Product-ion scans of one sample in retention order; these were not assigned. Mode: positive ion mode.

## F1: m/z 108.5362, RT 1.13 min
87.0016 (49)
97.5166 (43)
98.5155 (100)
100.9944 (31)

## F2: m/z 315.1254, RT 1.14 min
129.0465 (29)
149.0609 (100)
150.0643 (21)
157.1125 (34)
252.0570 (28)
268.0651 (19)
279.0829 (9)
281.1391 (16)
292.8992 (22)
297.2771 (16)
299.9945 (3)

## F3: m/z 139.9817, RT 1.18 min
82.0238 (53)
97.0637 (36)
98.9530 (46)
102.9697 (46)
116.9652 (52)
139.9811 (100)

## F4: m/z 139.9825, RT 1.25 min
84.9592 (39)
95.0530 (35)
97.0681 (37)
116.9656 (100)
120.9834 (48)
121.0403 (36)
139.9827 (65)

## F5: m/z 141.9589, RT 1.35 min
82.0262 (100)
97.0676 (79)
106.9678 (64)
107.0892 (40)
124.9625 (64)
125.0937 (56)
135.9753 (40)

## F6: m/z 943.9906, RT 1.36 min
142.0598 (15)
426.8404 (16)
509.0208 (12)
588.6968 (9)
614.2869 (11)
620.9070 (10)
633.7830 (10)
696.9402 (11)
717.9522 (23)
742.5446 (4)
749.0648 (15)
785.0259 (10)
820.7305 (12)
943.9916 (100)

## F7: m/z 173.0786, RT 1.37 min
84.9593 (25)
113.9369 (28)
114.0961 (28)
131.9991 (26)
134.0351 (4)
137.0927 (13)
145.0873 (28)
150.9790 (37)
155.1070 (26)
156.0156 (22)
157.0877 (32)
162.9747 (35)
168.0177 (31)
173.0787 (100)

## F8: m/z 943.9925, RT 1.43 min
210.0437 (10)
334.9741 (12)
439.7086 (1)
490.9648 (6)
517.2385 (4)
567.9963 (4)
656.9874 (11)
657.7520 (8)
671.3734 (8)
699.7501 (7)
737.1529 (7)
746.8948 (9)
754.1763 (11)
780.8533 (10)
812.4302 (4)
825.0695 (10)
854.9017 (10)
874.6667 (12)
932.5407 (4)
938.1646 (4)
942.3829 (6)
943.9893 (100)

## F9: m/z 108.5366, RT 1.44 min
87.0016 (45)
90.9448 (33)
98.0120 (46)
98.5105 (100)

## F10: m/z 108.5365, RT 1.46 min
86.5072 (33)
90.9487 (51)
98.5119 (100)

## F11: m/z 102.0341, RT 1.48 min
79.0214 (55)
79.0588 (23)
84.9574 (30)
87.8809 (44)
87.9480 (21)
88.0207 (35)
88.0636 (10)
88.0804 (10)
97.0276 (100)

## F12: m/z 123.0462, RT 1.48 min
86.9924 (54)
88.0235 (82)
91.0264 (100)
97.9923 (80)
102.0319 (88)
107.0695 (68)
111.0381 (93)

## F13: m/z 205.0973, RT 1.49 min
118.0669 (33)
118.9433 (28)
146.0600 (26)
152.9714 (21)
163.9353 (22)
176.0190 (19)
181.0097 (20)
181.9550 (16)
188.0690 (100)
205.1005 (52)

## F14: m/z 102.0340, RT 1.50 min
79.0181 (93)
88.0210 (100)

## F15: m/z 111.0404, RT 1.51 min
87.0024 (97)
88.0248 (45)
95.0898 (28)
95.8999 (31)
96.0094 (55)
98.9431 (19)
99.0118 (100)
99.9582 (15)
102.0319 (50)
106.0323 (50)

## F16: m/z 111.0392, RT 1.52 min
77.9983 (40)
78.9192 (18)
79.0005 (9)
79.0836 (14)
87.0061 (53)
88.0226 (98)
94.0112 (49)
96.0087 (93)
97.0283 (100)
98.9946 (17)
99.0108 (48)
99.8767 (26)

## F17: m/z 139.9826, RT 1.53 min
82.0257 (37)
84.9610 (71)
97.0265 (46)
97.0637 (48)
116.9656 (42)
118.0474 (45)
121.0338 (45)
123.0498 (56)
126.9683 (38)
128.9969 (37)
136.0796 (12)
139.9831 (100)

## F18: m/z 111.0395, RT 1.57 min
79.0164 (40)
83.0497 (48)
86.9998 (37)
88.0249 (100)
97.0285 (44)
98.8740 (15)
99.0146 (54)
99.9701 (12)
100.0325 (45)
102.0319 (28)

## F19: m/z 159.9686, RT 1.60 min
84.9592 (39)
95.0879 (55)
113.9638 (41)
134.0097 (33)
141.9579 (46)
143.9926 (45)
159.9701 (100)

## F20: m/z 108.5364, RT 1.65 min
97.5134 (68)
98.5118 (100)
101.6086 (26)
104.4578 (31)
104.9745 (25)

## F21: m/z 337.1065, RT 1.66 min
115.9829 (18)
140.0716 (24)
142.8735 (13)
223.1339 (32)
275.2570 (22)
277.0078 (24)
277.1567 (25)
317.0255 (22)
318.9681 (20)
319.9595 (24)
320.1622 (21)
335.1378 (16)
335.2215 (15)
337.1063 (100)

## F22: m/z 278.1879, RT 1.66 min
84.0947 (41)
115.0748 (40)
117.0688 (38)
133.0173 (40)
175.0943 (43)
191.0957 (27)
228.1272 (41)
233.0689 (33)
233.1297 (34)
233.2268 (23)
248.9765 (38)
259.1730 (11)
278.1901 (100)

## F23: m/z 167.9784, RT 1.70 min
84.9573 (45)
93.0364 (20)
97.0989 (53)
132.8867 (43)
139.9893 (56)
141.0568 (38)
143.9973 (51)
148.9780 (33)
149.1743 (31)
150.9789 (57)
151.0978 (100)
152.9836 (32)
154.0280 (30)
167.9759 (41)

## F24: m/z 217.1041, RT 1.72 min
107.0871 (47)
125.9802 (35)
155.0709 (44)
176.9274 (39)
183.1132 (38)
191.0409 (59)
194.1252 (50)
198.9605 (31)
211.9526 (39)
217.1037 (100)

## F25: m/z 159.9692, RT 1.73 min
91.0568 (30)
97.9707 (42)
113.0262 (47)
138.0510 (57)
141.0569 (44)
141.0876 (20)
141.9674 (47)
159.9694 (100)

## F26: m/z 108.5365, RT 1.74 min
87.0012 (38)
97.5167 (33)
98.5110 (100)
99.9463 (8)

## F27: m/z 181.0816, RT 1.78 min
97.9649 (18)
99.0402 (19)
111.9678 (15)
113.9629 (10)
130.9825 (13)
141.9573 (28)
146.9876 (18)
152.0411 (13)
154.0133 (13)
158.9766 (18)
159.9667 (100)
161.9637 (12)
163.1092 (5)
165.0935 (16)

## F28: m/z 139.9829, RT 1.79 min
97.0658 (14)
120.9836 (17)
125.9646 (17)
126.9572 (15)
134.9804 (15)
139.9825 (100)

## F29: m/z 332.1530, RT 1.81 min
102.0883 (20)
105.0277 (19)
149.0613 (100)
150.0573 (18)
151.1967 (12)
197.9834 (17)
219.0705 (16)
243.0528 (18)
249.0021 (13)
263.1346 (4)
266.1454 (18)
298.8839 (25)
304.9842 (11)

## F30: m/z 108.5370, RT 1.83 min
97.5108 (30)
98.5124 (100)
99.5340 (39)
105.2579 (33)

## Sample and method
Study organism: Homo sapiens
Mass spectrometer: maXis
Preparation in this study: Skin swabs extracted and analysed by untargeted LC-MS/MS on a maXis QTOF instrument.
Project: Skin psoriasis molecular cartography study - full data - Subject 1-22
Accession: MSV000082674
